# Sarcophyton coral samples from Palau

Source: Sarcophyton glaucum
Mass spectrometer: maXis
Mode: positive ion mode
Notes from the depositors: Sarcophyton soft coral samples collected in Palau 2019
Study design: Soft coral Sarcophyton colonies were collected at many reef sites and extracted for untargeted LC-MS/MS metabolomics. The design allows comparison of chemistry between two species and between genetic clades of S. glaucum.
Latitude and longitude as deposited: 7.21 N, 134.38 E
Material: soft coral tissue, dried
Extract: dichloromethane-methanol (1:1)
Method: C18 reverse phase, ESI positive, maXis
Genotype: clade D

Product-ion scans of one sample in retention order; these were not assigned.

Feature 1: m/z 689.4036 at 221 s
dominant (above 50% of base peak)	355.178, 357.194
major (15-50%)	356.181, 358.197
minor (4-15%)	311.150, 359.206
trace (below 4%)	160.061, 312.153, 325.166, 339.182

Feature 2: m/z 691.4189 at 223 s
dominant (above 50% of base peak)	357.194
major (15-50%)	311.149, 355.178, 358.197
minor (4-15%)	312.154, 325.166, 339.183, 356.182, 359.206
trace (below 4%)	160.061, 340.189

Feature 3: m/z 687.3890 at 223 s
dominant (above 50% of base peak)	357.194
major (15-50%)	353.163, 355.178, 358.198
minor (4-15%)	160.062, 311.149, 339.182, 341.198, 343.214, 354.166, 356.182, 359.209, 371.174, 373.189
trace (below 4%)	325.166, 340.189, 371.210, 373.224

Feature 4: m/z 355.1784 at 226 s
dominant (above 50% of base peak)	355.178
minor (4-15%)	93.036, 107.053, 119.056, 121.072, 131.057, 133.071, 143.057, 145.075, 147.090, 157.075, 311.151, 313.199, 325.165, 339.180, 353.163
trace (below 4%)	105.039, 135.053, 163.047, 183.093, 203.036, 227.039

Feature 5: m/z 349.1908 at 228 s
dominant (above 50% of base peak)	93.035, 95.052, 105.038, 107.054, 117.038, 119.056, 121.072, 131.057, 133.073, 135.053, 143.059, 145.074, 147.092, 149.071, 151.049, 157.077, 159.092, 161.072, 171.093, 173.108, 175.088, 177.067

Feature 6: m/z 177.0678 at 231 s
dominant (above 50% of base peak)	91.020
major (15-50%)	77.002, 79.018, 93.036, 103.023, 105.038, 121.071, 177.067
minor (4-15%)	83.015, 95.015, 105.013, 106.044, 115.022, 116.030, 117.038, 119.056, 122.079, 128.034, 129.041, 131.052, 132.062, 157.075

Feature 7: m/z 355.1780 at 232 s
dominant (above 50% of base peak)	355.178
trace (below 4%)	91.020, 93.037, 105.037, 107.055, 119.056, 121.072, 133.073, 135.051, 143.057, 145.072, 147.090, 159.092, 161.070, 163.051, 169.080, 171.093, 175.088, 177.066, 190.071, 199.127, 353.161

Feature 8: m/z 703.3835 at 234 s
dominant (above 50% of base peak)	355.178
major (15-50%)	356.181, 371.174
minor (4-15%)	311.150, 339.146, 353.162, 354.169, 357.192, 371.209, 372.177, 373.189, 375.242, 387.206
trace (below 4%)	202.039, 257.062, 341.197, 343.215, 369.159, 372.211, 374.194, 375.204

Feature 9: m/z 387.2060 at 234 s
dominant (above 50% of base peak)	285.168, 387.206
major (15-50%)	124.992
minor (4-15%)	286.172, 327.182
trace (below 4%)	385.192

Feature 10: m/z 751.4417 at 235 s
dominant (above 50% of base peak)	387.206
major (15-50%)	388.209
minor (4-15%)	285.169, 389.214
trace (below 4%)	286.171

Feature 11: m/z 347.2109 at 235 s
dominant (above 50% of base peak)	105.038, 107.054, 119.055, 131.057, 133.074, 143.059, 145.075, 147.091, 157.076, 159.092, 161.071, 171.093, 173.110, 183.094, 229.104, 347.208
major (15-50%)	93.036, 121.071, 147.054, 175.089, 187.090, 201.106

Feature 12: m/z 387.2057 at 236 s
dominant (above 50% of base peak)	285.168, 387.206
major (15-50%)	124.992
minor (4-15%)	286.172, 327.182, 385.190, 385.227
trace (below 4%)	93.034, 105.037, 107.054, 133.073, 135.053, 135.090, 145.075, 157.075, 159.092, 171.091, 175.087, 328.184, 353.164, 355.177, 357.192

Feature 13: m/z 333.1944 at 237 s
dominant (above 50% of base peak)	177.068
major (15-50%)	93.036, 105.038, 107.054, 119.056, 121.035, 121.072, 131.057, 133.073, 145.074, 147.091, 149.070, 157.075, 159.092, 161.071, 171.093
minor (4-15%)	109.033, 135.052, 143.059, 169.077, 173.110, 217.103

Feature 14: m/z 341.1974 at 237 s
dominant (above 50% of base peak)	341.198
major (15-50%)	339.183
minor (4-15%)	91.021, 93.036, 109.071, 119.054, 121.071, 131.057, 133.073, 143.059, 145.074, 147.090, 157.072, 159.093, 163.089, 169.077, 171.095, 183.096, 197.112, 209.112
trace (below 4%)	107.054, 149.068

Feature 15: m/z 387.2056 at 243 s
dominant (above 50% of base peak)	285.168, 387.206
minor (4-15%)	119.054, 124.991, 286.170, 299.113, 385.190, 385.225
trace (below 4%)	105.037, 107.053, 121.072, 131.057, 133.072, 145.073, 155.058, 159.092, 171.093, 175.090, 287.175, 327.187, 329.162, 355.174

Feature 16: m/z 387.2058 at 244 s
dominant (above 50% of base peak)	285.168, 387.206
major (15-50%)	124.992
minor (4-15%)	286.172
trace (below 4%)	327.182, 385.193, 385.229

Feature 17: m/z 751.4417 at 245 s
dominant (above 50% of base peak)	387.206
major (15-50%)	285.169, 388.210
minor (4-15%)	343.214, 401.223, 403.202, 405.187
trace (below 4%)	124.992, 286.172, 371.173, 385.190, 389.215, 401.189, 402.225, 403.236

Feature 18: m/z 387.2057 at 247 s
dominant (above 50% of base peak)	387.206
major (15-50%)	124.992, 285.168
minor (4-15%)	286.173, 385.191
trace (below 4%)	93.036, 133.075, 161.071, 203.083, 273.128, 311.185, 327.146, 327.184, 355.177, 357.191, 369.189, 370.203

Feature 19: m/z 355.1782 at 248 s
dominant (above 50% of base peak)	355.178
minor (4-15%)	133.073
trace (below 4%)	93.035, 95.052, 105.038, 107.054, 119.055, 131.058, 143.058, 145.075, 158.080, 159.091, 171.094, 177.070, 213.107, 270.109, 327.150, 327.179, 337.165, 339.184, 345.165, 353.160

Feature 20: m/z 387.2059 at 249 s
dominant (above 50% of base peak)	387.206
major (15-50%)	285.168
minor (4-15%)	124.992, 286.171, 385.187
trace (below 4%)	107.051, 119.054, 135.051, 203.084, 273.132, 311.180, 327.182, 355.181, 357.162, 357.194, 369.193, 370.204

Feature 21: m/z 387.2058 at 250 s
dominant (above 50% of base peak)	387.206
major (15-50%)	285.168
minor (4-15%)	124.992, 286.172, 385.190
trace (below 4%)	105.039, 125.994, 131.056, 133.073, 143.060, 143.091, 159.091, 175.089, 185.109, 327.182, 355.175, 357.192

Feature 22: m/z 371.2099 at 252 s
dominant (above 50% of base peak)	371.210
trace (below 4%)	93.037, 105.037, 107.054, 119.056, 121.072, 145.074, 159.091, 169.077, 173.108, 197.114, 215.048, 369.157, 369.194

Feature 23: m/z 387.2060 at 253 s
dominant (above 50% of base peak)	385.190, 387.205
major (15-50%)	285.171, 385.225
minor (4-15%)	105.038, 107.053, 119.055, 124.991, 133.071, 159.093, 161.069, 169.078, 185.108, 197.111, 217.100, 273.134, 283.151, 286.170, 325.200, 327.179, 355.177, 357.191

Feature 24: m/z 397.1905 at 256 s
dominant (above 50% of base peak)	337.167, 397.190
minor (4-15%)	131.058, 145.074, 157.077, 165.030, 167.047, 325.165, 338.170, 339.180, 340.188, 341.196, 355.177, 357.194
trace (below 4%)	91.020, 107.053, 119.057, 133.073, 143.057, 185.109, 256.092, 356.181

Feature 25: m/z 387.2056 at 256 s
dominant (above 50% of base peak)	387.206
major (15-50%)	285.168, 341.162, 355.177, 385.190
minor (4-15%)	93.035, 105.038, 124.993, 131.059, 133.072, 143.059, 145.074, 147.089, 159.093, 161.071, 217.102, 283.154, 286.171, 289.126, 325.202, 327.182, 370.193

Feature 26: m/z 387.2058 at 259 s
dominant (above 50% of base peak)	385.190, 387.205
major (15-50%)	341.161
minor (4-15%)	119.055, 283.152, 355.178, 355.216, 367.178
trace (below 4%)	105.037, 133.073, 143.058, 145.074, 147.090, 159.091, 171.091, 183.093, 217.102, 287.151, 325.167, 325.202, 327.178, 357.164

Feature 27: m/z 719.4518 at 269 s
dominant (above 50% of base peak)	371.211
major (15-50%)	372.214
minor (4-15%)	369.195, 397.191, 398.195
trace (below 4%)	373.217, 389.222

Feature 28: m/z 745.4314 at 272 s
dominant (above 50% of base peak)	397.191
major (15-50%)	385.226, 398.194
minor (4-15%)	325.200, 341.199, 369.195, 371.212, 373.189, 373.227, 387.207, 388.208, 399.206, 401.222, 427.199, 431.232
trace (below 4%)	339.181, 343.215, 371.175, 372.214, 385.189, 400.209, 426.257

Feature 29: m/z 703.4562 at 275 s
dominant (above 50% of base peak)	325.203, 341.198, 385.226
major (15-50%)	342.202, 369.194, 370.202, 386.230, 387.206
minor (4-15%)	107.054, 326.205, 327.183, 339.182, 340.189, 343.212, 357.192, 371.209, 388.209, 389.184
trace (below 4%)	307.190, 344.216, 372.212, 383.211

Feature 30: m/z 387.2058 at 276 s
dominant (above 50% of base peak)	341.198
major (15-50%)	327.182, 342.202
minor (4-15%)	107.054, 159.092, 175.050, 189.067, 219.080, 275.110, 283.153, 311.185, 325.202, 328.186, 355.178, 369.193, 370.201, 385.227, 387.206
trace (below 4%)	145.074, 202.076, 205.063, 287.147

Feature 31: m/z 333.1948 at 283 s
dominant (above 50% of base peak)	165.067
major (15-50%)	93.036, 105.037, 107.053, 119.056, 121.071, 131.057, 133.073, 137.069, 145.074, 147.089, 149.071, 157.075, 159.091, 161.071, 171.093, 175.088, 177.068, 189.069, 203.087
minor (4-15%)	183.096, 185.111

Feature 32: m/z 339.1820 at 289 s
dominant (above 50% of base peak)	339.182
trace (below 4%)	81.036, 107.052, 119.055, 121.073, 131.057, 135.052, 135.088, 145.075, 149.067, 157.076, 164.997, 165.107, 169.075, 173.068, 179.123, 183.013, 189.104, 191.048, 198.114, 319.218, 337.218

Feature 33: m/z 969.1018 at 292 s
dominant (above 50% of base peak)	339.182
major (15-50%)	340.186, 357.194, 652.389, 652.891, 653.393
minor (4-15%)	494.283, 494.786, 503.288, 653.894, 655.397
trace (below 4%)	341.192, 358.197, 373.159, 495.287, 503.790, 654.392, 656.400, 671.363

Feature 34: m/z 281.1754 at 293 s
dominant (above 50% of base peak)	105.038, 119.055, 133.073, 145.074, 159.092, 169.076, 171.094, 181.078, 183.095, 197.111, 211.129, 225.109, 239.126, 253.178, 281.175
major (15-50%)	131.057, 155.059, 157.076, 195.095, 207.097, 223.131, 251.126

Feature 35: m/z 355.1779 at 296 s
dominant (above 50% of base peak)	355.178
minor (4-15%)	79.018, 81.035, 107.054, 119.057, 131.057, 133.074, 143.059, 145.075, 147.090, 149.069, 157.078, 159.090, 161.072, 161.109, 173.108, 183.091, 185.110, 227.127, 325.203, 353.196
trace (below 4%)	339.182

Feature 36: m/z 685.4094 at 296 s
dominant (above 50% of base peak)	369.195
major (15-50%)	370.198, 371.210
minor (4-15%)	341.199, 357.230, 372.213, 373.191
trace (below 4%)	339.179, 343.216, 355.179, 367.180, 373.220

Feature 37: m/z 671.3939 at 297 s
dominant (above 50% of base peak)	357.231
major (15-50%)	355.178, 358.234
minor (4-15%)	339.182, 341.197, 355.213, 356.182, 359.244
trace (below 4%)	325.202, 340.186, 353.159, 356.219, 359.210, 369.196

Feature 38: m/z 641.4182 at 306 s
dominant (above 50% of base peak)	325.202
major (15-50%)	326.205, 327.218, 339.182, 341.198
minor (4-15%)	340.187, 342.202, 357.195
trace (below 4%)	323.185, 337.167, 343.212

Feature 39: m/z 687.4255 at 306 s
dominant (above 50% of base peak)	371.210
major (15-50%)	339.183, 369.194, 372.213, 385.226
minor (4-15%)	325.202, 341.199, 370.198, 373.222
trace (below 4%)	326.206, 327.219, 340.187, 342.201, 343.215, 357.195, 375.243, 383.211, 386.231, 685.375

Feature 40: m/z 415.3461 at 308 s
dominant (above 50% of base peak)	115.056
major (15-50%)	70.027, 116.040
minor (4-15%)	113.040, 133.069, 141.039, 158.056, 361.311, 379.323, 380.309, 397.335, 398.320, 415.346
trace (below 4%)	97.042, 97.068, 159.052, 265.238, 333.317, 381.311, 399.322

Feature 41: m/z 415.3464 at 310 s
dominant (above 50% of base peak)	115.056
major (15-50%)	70.027, 116.040
minor (4-15%)	113.040, 133.069, 141.038, 158.056, 361.312, 379.323, 380.308, 397.335, 398.320, 415.346
trace (below 4%)	97.042, 97.068, 114.024, 117.043, 159.053, 265.239, 336.316, 381.310, 399.326

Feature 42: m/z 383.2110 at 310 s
dominant (above 50% of base peak)	383.211
major (15-50%)	323.187
minor (4-15%)	93.036, 105.039, 107.054, 119.055, 121.071, 131.058, 133.074, 135.053, 135.090, 143.059, 145.075, 147.091, 149.069, 151.085, 157.077, 159.092, 171.094, 325.203, 341.199, 357.161

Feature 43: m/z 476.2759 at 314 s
dominant (above 50% of base peak)	352.251, 416.253
major (15-50%)	417.256
minor (4-15%)	150.064, 218.132, 353.255, 412.276, 418.254, 476.275
trace (below 4%)	401.228, 413.278

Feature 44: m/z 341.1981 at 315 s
dominant (above 50% of base peak)	341.198
major (15-50%)	339.184
minor (4-15%)	105.037, 107.054, 119.055, 121.070, 131.056, 135.054, 143.059, 147.090, 149.071, 157.077, 159.093, 161.109, 171.091, 173.109, 183.095, 211.128, 313.168, 325.172, 329.166, 331.180

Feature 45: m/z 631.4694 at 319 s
dominant (above 50% of base peak)	327.218
major (15-50%)	328.221
minor (4-15%)	311.185, 325.202
trace (below 4%)	312.190, 329.227

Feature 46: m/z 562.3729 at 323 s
dominant (above 50% of base peak)	104.075, 562.372
major (15-50%)	132.074
trace (below 4%)	86.062, 105.078, 133.076

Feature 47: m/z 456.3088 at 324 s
dominant (above 50% of base peak)	332.284
major (15-50%)	168.045, 196.149, 208.150, 264.217, 333.287
minor (4-15%)	81.034, 95.052, 109.070, 123.087, 250.200, 276.217
trace (below 4%)	121.071, 137.105, 150.033, 182.131, 197.151, 209.153, 236.183, 265.220, 277.222, 334.290

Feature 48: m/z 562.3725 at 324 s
dominant (above 50% of base peak)	104.075, 562.372
major (15-50%)	132.073
trace (below 4%)	86.061, 105.078, 434.233

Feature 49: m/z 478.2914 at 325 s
dominant (above 50% of base peak)	354.267, 478.291
major (15-50%)	355.269, 403.244, 404.250
minor (4-15%)	146.982, 150.063, 218.133, 219.138, 405.251
trace (below 4%)	136.046, 204.115, 205.123, 272.184, 286.200, 334.171, 352.250, 356.273, 366.169, 416.251, 434.232

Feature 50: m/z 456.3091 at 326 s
dominant (above 50% of base peak)	332.284
major (15-50%)	168.045, 196.149, 208.149, 264.217, 333.287
minor (4-15%)	81.034, 95.052, 109.070, 123.087, 150.032, 250.200, 276.218
trace (below 4%)	69.032, 112.045, 121.071, 137.105, 182.131, 197.152, 209.153, 265.221, 334.290

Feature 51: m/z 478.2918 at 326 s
dominant (above 50% of base peak)	354.267, 478.291
major (15-50%)	218.132, 352.251, 355.270, 403.244, 404.251, 416.252, 418.268
minor (4-15%)	136.046, 146.979, 150.064, 216.117, 219.138, 344.208, 353.256, 405.246, 412.274, 414.292, 417.259, 419.273, 476.274

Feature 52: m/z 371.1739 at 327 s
dominant (above 50% of base peak)	371.173
major (15-50%)	299.149
minor (4-15%)	300.153, 369.192
trace (below 4%)	107.055, 119.055, 121.070, 131.060, 133.074, 143.058, 145.074, 147.014, 155.062, 159.094, 169.078, 173.071, 173.111, 177.064, 197.109, 199.129, 229.106, 313.166

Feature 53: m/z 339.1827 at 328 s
dominant (above 50% of base peak)	339.182
trace (below 4%)	81.033, 91.020, 95.052, 105.039, 107.053, 109.071, 119.054, 123.049, 131.058, 133.075, 145.072, 147.093, 149.069, 155.060, 157.076, 159.092, 161.072, 163.088, 171.090, 173.111, 183.095

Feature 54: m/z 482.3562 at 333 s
dominant (above 50% of base peak)	104.075, 184.051, 482.356
major (15-50%)	124.971
minor (4-15%)	86.062, 105.078, 166.039, 180.076, 185.054, 341.168, 359.180
trace (below 4%)	98.951, 189.082

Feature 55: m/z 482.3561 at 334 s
dominant (above 50% of base peak)	104.075, 184.051
major (15-50%)	124.971, 359.180, 482.356
minor (4-15%)	86.062, 105.078, 166.039, 180.076, 185.054, 189.082, 341.169, 360.184
trace (below 4%)	133.073, 161.071, 171.070, 322.193, 323.156, 329.181, 342.173, 377.191

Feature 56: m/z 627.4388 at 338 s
dominant (above 50% of base peak)	325.202
major (15-50%)	322.194, 326.206
minor (4-15%)	322.695, 327.215
trace (below 4%)	180.076, 189.082, 323.192, 341.169, 359.180

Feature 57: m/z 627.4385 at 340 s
dominant (above 50% of base peak)	325.202
major (15-50%)	326.205
minor (4-15%)	322.194, 327.216
trace (below 4%)	180.076, 189.082, 322.695, 323.186, 341.169, 359.180, 624.032

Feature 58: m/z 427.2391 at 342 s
dominant (above 50% of base peak)	367.215
major (15-50%)	368.218
minor (4-15%)	133.074, 145.075, 157.076, 159.091, 211.128, 215.161, 283.227, 290.160, 307.189, 359.247, 369.227, 427.240
trace (below 4%)	105.036, 107.052, 147.091, 149.070, 175.128, 185.108, 227.161, 267.194

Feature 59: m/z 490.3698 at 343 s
dominant (above 50% of base peak)	104.075, 490.370
major (15-50%)	132.074, 432.247
minor (4-15%)	313.261, 433.248
trace (below 4%)	105.078, 109.070, 133.076, 159.094, 239.220, 314.266, 488.267

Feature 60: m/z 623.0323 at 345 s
dominant (above 50% of base peak)	540.004, 623.032
major (15-50%)	393.963, 477.985, 558.015
minor (4-15%)	154.985, 234.958, 252.971, 289.929, 325.203, 331.943, 351.952, 413.971, 415.965, 455.982, 457.978, 475.991, 541.007

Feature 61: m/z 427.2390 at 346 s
dominant (above 50% of base peak)	307.191, 367.215
major (15-50%)	368.217, 427.239
minor (4-15%)	105.038, 107.055, 119.056, 121.071, 133.071, 145.075, 147.090, 159.092, 161.108, 169.078, 173.109, 187.124, 201.143, 211.128, 267.194, 308.194, 325.201, 369.228

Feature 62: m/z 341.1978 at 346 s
dominant (above 50% of base peak)	341.198
major (15-50%)	105.037, 119.056, 121.072, 131.058, 133.073, 145.074, 147.091, 149.070, 159.093, 161.071, 171.094, 173.109, 177.140, 185.109, 187.126, 197.111, 225.144, 267.195, 285.207, 339.182
minor (4-15%)	211.129

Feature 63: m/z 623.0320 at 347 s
dominant (above 50% of base peak)	540.003, 623.033
major (15-50%)	393.963, 475.988, 477.985, 558.014
minor (4-15%)	154.985, 252.971, 289.930, 325.201, 331.943, 351.951, 413.971, 415.966, 455.981, 457.981, 541.004
trace (below 4%)	478.987
